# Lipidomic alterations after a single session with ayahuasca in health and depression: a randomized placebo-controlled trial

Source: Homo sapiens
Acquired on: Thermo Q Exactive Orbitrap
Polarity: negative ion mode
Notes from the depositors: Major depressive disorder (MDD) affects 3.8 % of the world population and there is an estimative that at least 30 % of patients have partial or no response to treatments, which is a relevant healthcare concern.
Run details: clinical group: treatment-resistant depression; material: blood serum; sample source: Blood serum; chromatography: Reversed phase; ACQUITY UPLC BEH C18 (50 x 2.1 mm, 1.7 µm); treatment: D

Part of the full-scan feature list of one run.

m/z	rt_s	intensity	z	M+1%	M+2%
441.0179	611	1.3e5	-	-	-
359.2077	612	1.5e5	-	-	-
421.2999	612	1.3e5	-	-	-
228.2049	613	2.7e5	-	-	-
319.0338	613	2.2e5	-	-	-
317.1969	613	1.7e5	-	-	-
141.0111	614	3.3e5	-	-	-
314.9804	614	2.2e5	-	-	-
331.1399	614	2.1e5	-	-	-
368.3614	614	2.0e5	-	-	-
298.1565	614	2.0e5	-	-	-
202.9969	614	1.9e5	-	-	-
270.2523	614	1.3e5	-	-	-
353.3425	614	2.4e5	-	-	-
437.2765	614	2.0e5	-	-	-
269.0130	614	1.7e5	-	-	-
140.9723	614	1.7e5	-	-	-
410.4084	614	1.4e5	-	-	-
922.5795	615	3.7e5	-	-	-
510.3552	615	3.3e5	-	-	-
453.2972	615	2.6e5	-	-	-
217.1080	615	1.9e5	-	-	-
369.3010	615	1.7e5	-	-	-
403.1970	615	1.6e5	-	-	-
227.1653	615	1.6e5	-	-	-
173.0818	615	1.5e5	-	-	-
146.9629	615	1.2e5	-	-	-
355.0107	616	3.6e5	-	-	-
744.2965	616	2.4e5	-	-	-
357.1919	616	2.3e5	-	-	-
253.2174	616	2.1e5	-	-	-
473.2798	616	2.0e5	-	-	-
393.2677	616	1.9e5	-	-	-
361.1869	616	1.3e5	-	-	-
389.0766	616	3.2e5	-	-	-
151.0400	616	2.7e5	-	-	-
199.0976	616	2.4e5	-	-	-
547.2610	616	2.0e5	-	-	-
271.2280	616	1.8e5	-	-	-
255.9608	617	2.1e5	-	-	-
332.8840	617	1.9e5	-	-	-
257.1396	617	1.9e5	-	-	-
285.2710	617	1.4e5	-	-	-
449.0981	618	2.4e5	-	-	-
229.1078	618	2.1e5	-	-	-
259.1552	618	2.1e5	-	-	-
650.7988	618	1.9e5	-	-	-
717.3381	618	1.5e5	-	-	-
341.1962	618	1.3e5	-	-	-
418.9547	619	2.4e5	-	-	-
401.2182	619	2.3e5	-	-	-
592.9215	619	2.1e5	-	-	-
431.2286	619	2.0e5	-	-	-
667.3178	619	1.9e5	-	-	-
209.9341	619	1.7e5	-	-	-
305.1608	619	1.5e5	-	-	-
490.2505	619	1.5e5	-	-	-
550.8399	619	3.7e5	-	-	-
156.9441	619	3.3e5	-	-	-
415.2338	619	2.9e5	-	-	-
377.0037	619	2.4e5	-	-	-
465.5758	619	1.4e5	-	-	-
300.0807	620	3.1e5	-	-	-
437.0253	620	2.7e5	-	-	-
287.0446	620	2.3e5	-	-	-
468.8367	620	2.2e5	-	-	-
269.0132	620	1.8e5	-	-	-
621.0010	620	1.7e5	-	-	-
228.0453	621	2.5e5	-	-	-
178.1237	621	1.9e5	-	-	-
141.0532	621	1.8e5	-	-	-
194.9887	621	1.8e5	-	-	-
314.9805	621	3.1e5	-	-	-
610.8074	621	2.3e5	-	-	-
487.2903	621	2.2e5	-	-	-
239.1288	621	2.1e5	-	-	-
360.8794	621	1.9e5	-	-	-
358.9615	621	1.5e5	-	-	-
311.2956	622	2.1e5	-	-	-
254.9066	622	2.1e5	-	-	-
371.8684	622	2.1e5	-	-	-
420.9163	622	2.0e5	-	-	-
464.0160	622	1.6e5	-	-	-
401.9996	622	1.5e5	-	-	-
338.9134	623	3.0e5	-	-	-
333.1556	623	2.2e5	-	-	-
201.0768	623	2.0e5	-	-	-
287.9116	623	1.9e5	-	-	-
494.8278	623	1.8e5	-	-	-
228.2050	623	1.7e5	-	-	-
973.7842	624	2.6e5	-	-	-
259.1552	624	2.1e5	-	-	-
373.0103	624	1.9e5	-	-	-
215.0100	624	1.7e5	-	-	-
472.9168	624	3.1e5	-	-	-
156.0013	624	3.0e5	-	-	-
465.3353	624	2.8e5	-	-	-
465.3517	624	2.1e5	-	-	-
521.2774	624	2.1e5	-	-	-
825.3072	624	2.1e5	-	-	-
276.9313	625	1.9e5	-	-	-
253.2173	625	1.9e5	-	-	-
819.3128	626	3.7e5	-	-	-
766.3424	626	3.3e5	-	-	-
711.3426	626	2.9e5	-	-	-
387.2026	626	2.0e5	-	-	-
377.0043	626	1.6e5	-	-	-
496.8904	626	3.6e5	-	-	-
661.5258	626	2.7e5	-	-	-
476.9083	626	2.4e5	-	-	-
329.1607	626	2.1e5	-	-	-
828.2825	627	2.0e5	-	-	-
256.9460	628	3.7e5	-	-	-
375.2937	628	3.5e5	-	-	-
209.0043	628	3.5e5	-	-	-
804.2625	628	3.4e5	-	-	-
765.3411	628	3.2e5	-	-	-
547.2954	628	2.8e5	-	-	-
744.2958	628	2.6e5	-	-	-
320.9966	628	2.4e5	-	-	-
670.5743	628	2.2e5	-	-	-
870.6140	628	2.2e5	-	-	-
203.0297	628	2.0e5	-	-	-
572.8229	628	1.8e5	-	-	-
211.1341	628	1.7e5	-	-	-
360.0167	629	3.3e5	-	-	-
393.2678	629	2.5e5	-	-	-
126.9871	629	1.8e5	-	-	-
158.1267	629	3.6e5	-	-	-
328.8848	629	2.2e5	-	-	-
695.6296	629	2.2e5	-	-	-
294.8883	630	3.5e5	-	-	-
621.2077	630	3.4e5	-	-	-
478.9856	630	2.6e5	-	-	-
415.8873	630	2.3e5	-	-	-
663.6293	631	3.3e5	-	-	-
526.3309	631	3.3e5	-	-	-
416.9416	631	2.9e5	-	-	-
769.3670	631	2.8e5	-	-	-
713.3008	631	2.8e5	-	-	-
440.9495	631	2.6e5	-	-	-
172.1424	631	2.6e5	-	-	-
512.8381	631	2.5e5	-	-	-
547.2612	631	2.4e5	-	-	-
187.0975	631	2.4e5	-	-	-
140.9723	631	2.3e5	-	-	-
112.9824	631	2.0e5	-	-	-
378.9852	631	1.9e5	-	-	-
350.8501	631	3.2e5	-	-	-
664.6330	631	2.4e5	-	-	-
135.0452	631	2.3e5	-	-	-
300.9121	632	2.8e5	-	-	-
407.2818	632	2.8e5	-	-	-
306.0266	632	2.8e5	-	-	-
500.9164	632	2.6e5	-	-	-
435.8609	632	2.4e5	-	-	-
224.9929	632	2.4e5	-	-	-
469.3109	632	2.1e5	-	-	-
336.9519	633	3.3e5	-	-	-
332.8839	633	3.1e5	-	-	-
268.9014	633	2.8e5	-	-	-
124.8475	633	1.8e5	-	-	-
561.4525	633	3.7e5	-	-	-
465.3353	633	3.2e5	-	-	-
557.3002	634	3.0e5	-	-	-
252.9788	634	2.8e5	-	-	-
259.1186	634	2.6e5	-	-	-
216.9177	634	2.5e5	-	-	-
329.1605	634	2.4e5	-	-	-
760.5681	634	2.3e5	-	-	-
254.9067	635	3.3e5	-	-	-
621.4737	635	3.1e5	-	-	-
334.9384	635	2.9e5	-	-	-
331.1761	635	2.5e5	-	-	-
544.2311	635	2.4e5	-	-	-
217.1082	635	2.2e5	-	-	-
312.9731	635	1.8e5	-	-	-
413.2211	635	1.7e5	-	-	-
396.9829	636	3.2e5	-	-	-
487.2901	636	2.4e5	-	-	-
750.3041	636	3.5e5	-	-	-
365.0318	636	3.3e5	-	-	-
316.9245	636	3.2e5	-	-	-
457.9990	636	3.1e5	-	-	-
572.8765	636	3.1e5	-	-	-
689.3089	636	3.0e5	-	-	-
144.1110	636	2.9e5	-	-	-
353.9296	636	2.8e5	-	-	-
707.6561	636	2.5e5	-	-	-
512.8555	636	2.4e5	-	-	-
178.1238	636	2.2e5	-	-	-
174.9924	636	2.1e5	-	-	-
644.5581	636	1.6e5	-	-	-
203.9907	637	3.5e5	-	-	-
304.9642	637	3.1e5	-	-	-
686.5688	637	3.0e5	-	-	-
657.3168	637	2.9e5	-	-	-
287.0447	637	2.8e5	-	-	-
289.1292	637	2.3e5	-	-	-
556.8570	638	3.6e5	-	-	-
